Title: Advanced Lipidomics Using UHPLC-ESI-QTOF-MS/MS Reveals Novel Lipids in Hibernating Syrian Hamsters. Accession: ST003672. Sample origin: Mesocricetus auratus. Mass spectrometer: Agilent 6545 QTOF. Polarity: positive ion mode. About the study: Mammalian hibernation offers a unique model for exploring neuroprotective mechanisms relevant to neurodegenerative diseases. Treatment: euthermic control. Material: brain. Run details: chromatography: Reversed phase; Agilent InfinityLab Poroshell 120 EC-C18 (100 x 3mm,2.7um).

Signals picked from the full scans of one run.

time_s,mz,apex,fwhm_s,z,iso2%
225,593.157,9.2e2,4,-,-
225,400.376,7.3e2,14,-,-
226,399.366,1.4e3,5,-,-
226,309.290,1.3e3,4,-,-
227,388.394,3.4e3,102,-,-
227,510.434,5.7e2,25,-,-
227,351.266,5.5e2,6,-,-
228,832.633,5.3e2,35,-,-
229,228.178,8.4e2,5,-,-
230,466.409,5.6e2,30,-,-
231,391.350,1.6e3,145,-,-
231,367.275,5.4e2,8,-,-
232,449.394,7.8e2,65,-,-
232,383.329,5.8e2,32,-,-
232,455.348,5.8e2,27,-,-
233,488.310,2.2e3,5,-,-
233,511.397,1.7e3,642,-,-
233,534.353,6.4e2,10,-,-
233,744.580,5.9e2,46,-,-
233,484.410,5.8e2,99,-,-
234,510.292,1.3e3,4,-,-
234,528.437,5.4e2,22,-,-
235,198.185,2.1e3,8,-,-
235,424.282,1.9e3,5,-,-
235,175.148,1.9e3,3,-,-
235,250.178,1.8e3,5,-,-
235,439.382,1.8e3,241,-,-
235,181.160,1.2e3,4,-,-
235,266.173,1.2e3,4,-,-
235,227.211,8.3e2,5,-,-
235,270.243,7.4e2,5,-,-
236,244.190,4.9e3,5,-,-
236,226.180,2.8e3,5,-,-
236,211.169,1.5e3,4,-,-
236,193.159,1.4e3,6,-,-
236,221.174,1.3e3,6,-,-
236,109.102,1.1e3,6,-,-
236,208.169,9.5e2,4,-,-
236,163.148,7.6e2,4,-,-
237,367.280,1.9e3,4,-,-
237,123.117,6.8e2,7,-,-
237,209.157,5.7e2,9,-,-
237,700.555,5.3e2,16,-,-
238,585.446,8.0e2,9,-,-
239,411.246,9.2e2,4,-,-
239,601.438,8.9e2,5,-,-
239,492.344,7.0e2,4,-,-
239,258.279,6.1e2,55,-,-
239,410.324,5.6e2,6,-,-
240,395.307,1.7e3,6,-,-
240,443.305,1.5e3,6,1,-
240,423.338,1.5e3,6,-,-
240,433.284,6.7e2,167,-,-
240,140.069,5.8e2,5,-,-
240,463.382,5.4e2,9,-,-
241,328.321,3.0e3,5,-,-
241,164.128,1.8e3,10,-,-
241,386.380,1.6e3,9,-,-
242,380.425,2.0e3,36,1,-
242,228.178,1.0e3,195,-,-
243,314.306,7.7e2,4,-,-
244,385.379,2.7e3,92,-,-
244,341.397,1.0e3,51,-,-
244,612.504,6.4e2,40,-,-
245,456.405,1.0e3,6,-,-
245,681.495,7.1e2,24,2,-
245,457.409,6.8e2,17,-,-
246,609.217,1.7e3,4,-,-
246,455.337,1.6e3,5,-,-
246,450.381,7.1e2,8,-,-
247,568.191,4.9e3,4,1,34
247,340.393,3.2e3,72,-,-
247,659.483,8.9e2,10,2,-
247,568.477,7.1e2,44,-,-
247,519.139,7.1e2,4,-,-
247,415.342,6.9e2,4,-,-
247,240.152,6.1e2,10,-,-
248,354.336,1.0e3,4,-,-
248,338.255,8.1e2,31,-,-
248,412.388,7.7e2,6,-,-
249,284.294,1.0e3,6,-,-
249,476.470,9.6e2,14,-,-
249,637.469,9.2e2,8,2,-
249,510.355,6.5e2,6,-,-
249,659.511,6.4e2,31,-,-
249,160.973,6.1e2,16,-,-
250,363.287,3.9e3,4,-,-
250,553.421,2.6e3,5,1,-
250,318.279,6.0e2,64,-,-
251,615.456,1.1e3,8,2,-
251,242.284,9.6e2,127,-,-
251,373.321,6.5e2,32,-,-
252,359.315,1.6e3,4,-,-
252,370.387,1.2e3,66,-,-
252,536.372,9.0e2,4,-,-
253,190.942,3.1e3,262,-,-
253,365.303,2.5e3,4,1,-
253,593.443,1.0e3,13,2,-
253,1168.850,6.2e2,8,1,-
253,519.379,6.2e2,90,-,-
